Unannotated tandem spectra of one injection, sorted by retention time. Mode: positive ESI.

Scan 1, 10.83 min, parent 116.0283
60.9858	67
61.0142	5
62.9800	100
63.0142	6
70.0644	19
73.0827	34
74.9303	35
74.9482	5
92.0685	5

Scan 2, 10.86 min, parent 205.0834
77.9208	19
79.9800	50
80.0294	2
84.9601	100
107.0829	75
107.1424	4
113.0780	37
120.9337	40
128.1493	4
138.9585	56
139.0077	3
148.9304	33
161.0583	3
164.9456	40
171.2144	24
175.8925	24

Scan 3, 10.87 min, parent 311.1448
113.9315	78
113.9803	4
150.0783	9
160.1081	34
170.0775	55
170.1142	8
208.1461	11
233.8337	32
236.7481	12
239.1261	23
243.8833	32
245.1573	16
246.9705	100
247.0371	4
251.2187	53
268.1201	52
270.9119	81
277.2828	17
293.0436	44
293.1660	59
294.8595	75
294.9398	6

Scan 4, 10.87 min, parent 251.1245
85.0644	88
85.1079	6
139.0054	40
153.9185	100
153.9721	6
167.0128	31
169.0676	4
191.1796	10
192.0037	44
192.0758	2
194.9315	10
197.1426	9
202.1059	31
208.9802	8
209.0248	59
209.0706	6

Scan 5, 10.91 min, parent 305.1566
67.0514	3
72.0798	8
72.0970	1
121.0518	1
135.8915	2
143.0947	9
143.8649	2
147.1148	6
157.8505	1
159.0930	4
165.0889	12
165.1429	1
190.8469	13
192.1008	14
192.1578	1
204.8518	3
204.8864	1
223.0251	4
236.1120	2
273.1427	4
305.1573	100

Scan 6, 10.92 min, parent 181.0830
64.0652	3
80.9653	16
93.9740	31
94.9409	17
96.0791	13
96.9387	13
96.9705	14
97.0676	3
97.9678	100
100.0774	2
101.9512	10
102.0889	22
120.9518	3
125.9662	9
139.1091	18
145.0149	22
145.0434	3
157.0142	13

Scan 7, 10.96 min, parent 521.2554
140.1415	7
235.0916	12
263.0445	2
320.8792	6
340.8578	7
366.8309	9
372.9154	10
372.9353	3
406.9561	4
407.9342	7
415.2296	8
419.8608	2
422.6841	3
431.4801	11
433.2283	3
444.1650	2
446.7935	4
459.0721	2
460.8975	5
473.7343	7
518.8293	3
521.2554	100

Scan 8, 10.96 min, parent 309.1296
76.9120	10
84.9585	99
143.0557	27
161.0161	84
183.0432	60
192.8851	16
192.9761	9
193.1609	15
193.1930	11
233.8910	45
235.8734	33
250.9088	100
251.8199	22
252.9026	13
254.0214	9
277.1022	28
279.1144	53
280.0753	9
282.1409	55
291.7795	17
297.0227	26
309.1278	62

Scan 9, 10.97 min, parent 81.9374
65.9636	57
65.9849	5
81.9365	100

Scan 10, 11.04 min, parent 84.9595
69.4711	100

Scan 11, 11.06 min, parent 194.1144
69.1005	17
71.0752	17
78.0413	100
78.0765	5
78.0918	5
81.0746	29
81.0947	5
97.0267	91
124.9597	35
124.9914	4
136.9285	60
147.0664	35
152.9030	69
162.1073	18
167.9972	34
187.8337	20

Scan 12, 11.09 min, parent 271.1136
65.0218	7
79.0515	62
84.9599	47
97.9680	70
98.0173	3
116.0713	26
125.9823	81
126.0236	7
126.0470	4
173.7866	8
190.8481	56
212.8955	50
215.1259	42
215.1917	3
225.0655	27
230.9555	100
237.2098	9
253.1678	51
255.1908	6

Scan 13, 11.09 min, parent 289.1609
74.9392	3
85.0824	18
90.9748	23
91.0069	1
105.0513	2
158.8879	6
176.0916	2
177.0877	23
177.1153	4
184.1881	2
198.9394	2
202.1083	15
216.9986	14
217.0567	1
234.9754	4
244.1899	23
248.1045	27
250.8326	8
289.1609	100

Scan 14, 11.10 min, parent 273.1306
71.9076	13
84.9602	24
88.0752	43
90.0816	100
95.0824	56
113.9062	34
139.0408	24
140.9172	34
159.0074	12
170.0869	11
184.1307	70
184.1847	5
193.1186	12
214.8904	54
214.9518	7
215.0080	4
234.2708	13
238.2014	14
258.2141	23
261.8268	14
273.1317	55

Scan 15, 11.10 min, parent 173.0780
68.0558	80
68.0776	11
72.9350	19
73.0770	47
86.9523	100
87.0051	3
90.9037	55
92.9949	13
96.9602	86
97.9678	48
100.0755	37
100.9308	38
101.9385	55
125.9622	38
125.9946	4
132.9017	23
149.1283	13

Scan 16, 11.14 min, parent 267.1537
71.0840	36
75.9822	11
80.0100	100
81.0684	79
84.9605	65
99.0437	83
103.0367	86
103.0710	8
113.0262	65
113.0450	15
116.0587	20
123.0411	38
126.9713	64
171.0067	61
181.0814	31
183.0130	31
195.0961	48
197.0728	69
209.0781	36
222.1540	59
249.1448	89
267.1537	37

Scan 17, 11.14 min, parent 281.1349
94.9638	80
113.0618	22
116.0686	26
116.8932	46
147.8602	13
150.8933	47
181.1220	33
193.0801	9
197.0449	18
198.9290	20
203.0715	39
209.0738	25
222.9128	24
225.1069	21
236.8821	17
237.1070	22
245.1442	18
247.2361	14
251.1223	32
264.8399	12
265.9189	44
281.1352	100

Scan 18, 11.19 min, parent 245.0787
60.0450	100
60.0697	9
62.9815	40
109.0983	26
119.0584	65
119.1029	2
157.8952	19
172.1257	8
176.9619	8
188.9032	45

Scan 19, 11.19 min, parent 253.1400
68.9811	29
87.0424	36
98.9870	4
100.9055	12
112.0729	55
122.9349	11
123.1162	100
153.0929	3
162.9866	18
168.1331	16
172.0958	65
199.1223	23
215.0997	16
235.0931	44
235.1289	10
242.7403	7

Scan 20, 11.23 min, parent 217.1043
60.0493	12
62.0572	34
83.0461	22
84.9586	62
84.9867	5
98.0946	16
100.1136	27
101.0606	100
101.0924	11
101.1165	6
123.1114	7
136.9266	71
142.9256	82
142.9571	10
142.9774	5
158.1534	25
198.9299	48
198.9885	3
217.1017	78

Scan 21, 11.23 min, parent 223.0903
96.9371	57
111.0809	74
111.1236	5
112.9648	46
122.8915	33
128.9598	96
130.9644	44
137.9329	9
138.9603	83
139.0059	83
149.0191	43
151.0680	61
156.8889	60
156.9259	7
167.1054	21
178.0743	100
178.1337	3
189.0416	41
189.0632	13

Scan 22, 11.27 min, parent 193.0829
68.9827	68
81.0315	82
81.0555	12
84.9581	80
84.9805	5
98.0510	3
122.9670	52
124.9612	42
124.9915	4
134.8912	84
135.1584	6
148.9159	34
148.9377	6
148.9584	5
152.0871	4
158.0525	7
177.1015	100
177.1600	5
181.0507	15

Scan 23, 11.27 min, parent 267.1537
71.0488	8
95.0840	64
126.0470	17
133.0987	33
135.9685	10
146.1780	25
156.0690	58
164.1039	100
164.1416	10
174.9830	93
175.1629	36
175.8435	19
177.1005	39
204.9056	32
213.8951	45
216.1168	15
216.9422	30
221.1318	9
228.0170	35
250.1435	16
250.9093	16
267.1507	27

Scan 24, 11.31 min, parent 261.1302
62.0580	37
68.0563	48
68.0812	4
81.0323	33
104.9977	21
123.1175	36
131.0482	5
172.9325	9
200.9912	6
201.0107	3
201.2376	5
203.8618	2
207.0648	12
217.9876	3
232.1154	19
244.9397	22
244.9711	5
261.1304	100

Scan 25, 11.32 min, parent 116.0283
60.9860	68
70.0647	100
70.0975	5
74.9998	58
86.0262	4

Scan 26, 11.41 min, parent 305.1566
83.0899	1
123.1143	5
171.0608	8
176.9762	11
201.8056	1
201.8609	8
201.9193	1
203.2193	1
214.8556	8
220.8888	3
260.2080	3
287.2123	3
305.1561	100

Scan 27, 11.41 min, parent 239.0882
135.1469	8
155.0795	23
161.0348	100
181.0860	21
196.8499	57
206.9952	18
207.0125	8
208.1037	18
227.8445	52

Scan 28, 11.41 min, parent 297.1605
61.0380	39
81.0682	25
89.0612	50
102.0904	29
111.0453	58
141.9574	25
149.0922	58
165.1504	5
173.0925	26
178.0523	39
179.8989	8
184.1420	12
194.9173	6
209.0785	32
225.8500	9
240.9063	19
254.9538	5
256.3125	11
262.8813	22
263.0667	7
293.8149	16
297.1639	100

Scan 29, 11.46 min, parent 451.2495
84.0789	25
90.9737	11
218.7790	3
267.1195	11
277.9657	5
288.2969	3
298.1950	43
299.1927	27
299.2635	2
300.8237	15
325.0038	5
336.8156	20
346.8472	14
383.7233	14
391.7030	10
402.8538	35
402.9076	4
405.2244	23
408.3170	4
420.7549	2
436.3301	16
451.2496	100

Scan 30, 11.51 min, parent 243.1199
96.9950	32
101.0006	7
112.0736	36
144.9693	5
144.9861	10
151.1104	22
195.0991	11
228.1931	94
228.2606	6
237.1358	100
237.2246	6

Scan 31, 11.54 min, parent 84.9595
67.5128	11
67.5211	6
71.3059	12
84.9583	100

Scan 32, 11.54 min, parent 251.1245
117.9840	61
118.0195	4
121.1008	14
121.1194	3
136.0567	14
167.0359	35
193.0815	41
193.1183	8
195.0299	100
195.1010	4
208.2516	14
211.0271	14
233.2848	12
238.0748	82
251.1229	73

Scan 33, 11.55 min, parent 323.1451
98.0943	94
135.0021	100
139.0024	41
151.0682	28
164.9270	27
168.1013	48
185.1249	74
190.9011	11
193.0827	10
193.2069	24
202.1057	95
213.0486	9
234.8962	93
234.9468	8
235.0363	87
237.1412	63
293.1678	41
293.2854	9
293.3250	8
307.1537	99
308.1146	66
309.7952	31

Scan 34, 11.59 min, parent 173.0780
72.9373	68
72.9587	4
82.0710	28
83.0477	14
84.0200	8
85.9456	77
85.9767	5
90.9028	100
90.9301	9
92.9002	32
96.9588	46
96.9787	6
97.0756	12
100.9298	70
101.9389	55
102.9443	62
103.9153	29
134.8925	31

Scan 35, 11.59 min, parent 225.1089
77.0369	57
90.9764	100
91.0163	7
91.0353	6
107.0838	56
111.1053	6
111.1165	3
123.9828	33
124.9535	28
126.0543	11
137.1314	7
142.9357	22
147.0128	30
147.0358	5
151.0752	25
157.0742	4

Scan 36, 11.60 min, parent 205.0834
79.9800	40
84.9578	100
84.9987	4
97.9898	9
119.0595	37
119.0944	2
123.9705	43
124.0009	4
124.0380	46
124.0691	5
124.0939	3
140.0011	27
147.0200	4
189.0263	14

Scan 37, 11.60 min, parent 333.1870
62.9789	8
73.0639	36
82.0242	25
82.0640	1
158.8865	13
158.9211	1
177.0605	32
177.0955	3
185.0992	10
242.9928	4
245.1290	2
247.3037	28
266.0829	5
269.8242	21
269.8947	1
270.9360	7
333.1838	100

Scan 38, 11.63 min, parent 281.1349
64.0142	100
64.0392	8
64.0513	3
74.0894	9
84.9581	51
84.9829	7
84.9970	2
89.0589	88
90.0181	25
170.0196	63
170.0779	5
174.1265	48
187.1095	23
187.9859	68
188.0426	3
213.1068	27
236.8961	23
241.0706	42
249.1061	26
265.1371	19
266.2089	23
281.1337	87

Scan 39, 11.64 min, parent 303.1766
97.0656	11
97.0854	1
102.0883	7
102.1160	1
125.0937	9
145.0468	6
146.9974	9
171.0237	8
208.9317	8
208.9879	1
211.0633	9
220.8596	17
254.3214	1
263.9589	2
269.1352	18
269.2132	1
288.1268	8
303.1759	100

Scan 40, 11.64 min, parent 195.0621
80.0444	55
84.9582	100
84.9984	7
92.9657	33
109.9109	21
109.9333	7
137.0952	44
137.1523	2
139.1074	28
192.8870	14

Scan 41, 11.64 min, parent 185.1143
72.9350	15
73.0641	43
73.0954	2
84.0816	91
84.9590	25
87.0525	44
87.9631	100
87.9982	7
88.0125	6
88.0275	2
95.0843	54
96.9593	47
96.9863	5
98.9607	74
98.9835	11
100.0488	2
100.0732	3
122.1015	62
129.0663	41

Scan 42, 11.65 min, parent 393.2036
81.0680	11
85.0149	10
121.1620	5
128.0150	10
129.9874	26
136.0590	35
165.1639	27
178.0096	52
193.0463	20
207.9357	32
214.9133	29
262.0333	19
279.7086	19
279.8188	14
304.1284	19
309.2750	100
313.7886	42
313.8228	9
315.8458	22
331.1844	66
331.2310	9
359.8427	45

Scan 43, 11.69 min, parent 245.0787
60.9845	68
101.1062	29
109.9313	9
134.8633	12
140.1381	18
140.1725	4
140.9177	52
146.9483	11
157.0842	100
181.0539	71
186.7819	39
238.7912	25

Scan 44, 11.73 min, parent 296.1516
86.0967	37
89.0584	35
111.0434	47
122.0324	39
126.9703	32
127.0325	5
138.0115	41
161.0583	8
174.9679	39
180.0674	26
193.9601	44
193.9875	9
195.0379	15
214.0476	13
214.9128	92
216.0932	43
216.1198	11
244.8764	34
261.1919	36
261.2755	12
279.1158	21
296.1516	100

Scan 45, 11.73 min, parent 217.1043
62.9815	100
63.0132	5
83.0841	70
85.0599	11
85.0757	4
159.0794	7
197.9521	22
217.1042	78

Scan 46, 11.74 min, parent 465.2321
127.9686	2
136.0662	7
197.0447	25
197.1079	2
198.0223	10
232.1163	18
240.9108	13
247.0246	8
262.9214	20
271.9671	14
295.9808	7
346.1568	12
354.1965	4
364.8428	3
365.2503	3
377.2274	20
378.8157	10
397.0576	6
407.0598	3
408.9646	3
409.0696	3
465.2296	100

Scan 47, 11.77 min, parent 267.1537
72.9354	55
74.0683	94
74.1054	8
84.9580	37
92.0481	100
113.9603	71
114.9207	39
116.0017	41
149.0222	84
157.0527	76
165.1195	16
178.0121	58
183.0098	13
195.0500	48
197.1305	64
205.0504	26
206.9150	13
209.0713	22
211.0284	46
217.1200	10
225.0338	12
267.1544	100

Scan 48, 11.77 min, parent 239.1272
87.9623	9
143.9233	21
181.1559	29
200.9146	54
200.9761	3
223.1593	13
224.1294	32
239.1234	100

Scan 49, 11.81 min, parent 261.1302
80.9463	10
84.9600	22
84.9934	1
107.0362	6
148.1612	1
157.8951	3
170.9951	4
242.9454	8
242.9713	2
261.1295	100

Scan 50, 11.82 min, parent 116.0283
64.9145	4
68.0479	80
68.9447	79
68.9761	9
68.9877	5
72.0795	66
73.0287	100
74.9385	10
80.9439	34

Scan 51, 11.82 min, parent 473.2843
60.0549	24
70.0646	40
74.8923	20
80.9473	22
89.0578	33
185.0113	24
202.1049	32
203.0529	9
277.9309	10
332.0621	8
333.1620	37
340.8425	21
368.7092	30
371.9658	17
373.1961	21
382.7960	8
400.0615	45
404.9027	42
443.2809	29
452.7036	47
454.1172	35
473.2859	100

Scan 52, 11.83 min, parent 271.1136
80.9474	26
84.9616	85
84.9888	5
98.9597	75
98.9913	5
111.8510	18
118.9214	61
118.9481	10
136.1005	3
139.0741	28
148.0046	22
156.8877	70
181.0872	80
181.1414	6
194.1138	87
211.1081	9
211.9834	19
212.0283	19
212.1354	9
227.0344	100

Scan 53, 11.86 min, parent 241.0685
60.0793	100
73.0010	14
93.0696	56
107.0457	6
111.0422	42
139.0727	59
160.9877	30
161.0179	3
197.1123	50
198.1852	10
198.2041	8
202.1046	84
213.1111	39

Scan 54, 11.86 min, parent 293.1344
80.9480	66
84.9564	94
90.9753	91
91.0005	14
112.0721	39
121.9522	100
131.8792	33
160.1325	60
163.0706	58
164.9202	59
175.0753	35
193.0279	71
193.1743	19
222.8591	69
226.9522	39
226.9792	13
237.1038	85
249.1064	54
251.1229	44
261.0060	71
278.1992	32
293.1338	44

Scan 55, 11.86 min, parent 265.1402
69.0330	65
69.0599	5
85.0634	91
85.1007	91
85.1176	16
88.0178	6
128.9500	86
185.1622	29
194.2097	9
207.0872	95
213.1284	95
213.1823	7
247.3071	22
248.0752	100
265.1382	73

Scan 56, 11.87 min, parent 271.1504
84.9580	23
85.0638	21
88.0734	12
106.0639	27
106.0966	1
109.0622	14
113.0587	19
113.1055	1
140.9165	24
140.9711	2
187.0552	7
192.9919	18
193.0208	3
193.0414	1
198.9251	17
199.8581	6
204.7731	1
207.0644	15
212.9464	39
245.2651	1
256.2221	11
271.1496	100

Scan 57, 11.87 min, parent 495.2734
69.0678	27
159.0617	9
160.1157	18
184.1679	34
186.0390	6
202.1024	10
216.9203	14
268.9742	7
316.1353	4
317.0845	15
382.1891	6
382.8423	4
385.8774	10
390.1963	48
419.3312	4
423.8685	32
424.1942	6
429.1914	16
429.2147	6
444.0623	7
463.2296	15
495.2736	100

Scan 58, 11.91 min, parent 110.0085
65.0371	38
68.0563	31
68.0720	5
81.9363	100
81.9614	8
100.9560	23

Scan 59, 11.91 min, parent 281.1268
77.0382	58
77.0653	3
135.0098	62
135.0417	8
220.9174	97
220.9758	4
224.9091	100
230.9547	71
230.9863	12
231.0194	5
251.1226	37
265.1460	69
272.9531	41

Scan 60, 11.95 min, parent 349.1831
83.0829	18
83.0984	4
84.9595	16
100.9920	10
101.0115	3
113.9740	21
136.0057	36
153.0220	12
180.0988	28
180.1322	5
183.9955	4
205.2102	7
222.9135	21
236.0735	18
254.1375	5
265.9241	4
275.1215	5
290.2918	3
305.1700	31
338.0955	16
346.7473	5
349.1815	100

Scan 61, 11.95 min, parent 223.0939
95.0834	45
96.9363	36
105.0275	41
105.0762	4
113.0561	63
129.0194	25
137.8942	21
137.9623	88
138.1398	31
142.0004	5
143.9324	34
146.9194	80
146.9659	6
149.0224	84
149.0561	8
149.1624	21
156.8881	100
162.0499	92
162.1057	6
165.1740	5
201.0171	17
211.8466	5

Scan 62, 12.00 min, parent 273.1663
63.9282	12
77.9384	7
88.0738	12
90.9756	18
91.0031	2
105.0339	9
110.0598	11
116.9988	16
123.1161	5
127.9593	11
127.9803	2
128.0075	2
165.0870	5
170.9301	6
184.2037	19
187.0611	11
193.0876	7
196.2351	2
200.9659	14
211.1090	9
239.1267	9
273.1667	100

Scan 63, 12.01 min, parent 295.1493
81.0638	25
81.0842	3
85.0397	13
87.1127	3
90.9759	10
91.0516	17
91.0706	2
136.1187	5
160.1311	19
166.2019	4
167.0541	16
167.8889	4
170.9281	49
170.9576	7
171.0045	3
209.1638	31
209.1999	10
219.0938	23
248.1394	3
255.1928	9
280.1218	7
295.1498	100

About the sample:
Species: Homo sapiens
Instrument: 6540 Q-TOF LC/MS
Treatment: IL-12/IL-18 plus anti-CD3/CD28
Material: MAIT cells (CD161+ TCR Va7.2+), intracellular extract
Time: 16 h
Data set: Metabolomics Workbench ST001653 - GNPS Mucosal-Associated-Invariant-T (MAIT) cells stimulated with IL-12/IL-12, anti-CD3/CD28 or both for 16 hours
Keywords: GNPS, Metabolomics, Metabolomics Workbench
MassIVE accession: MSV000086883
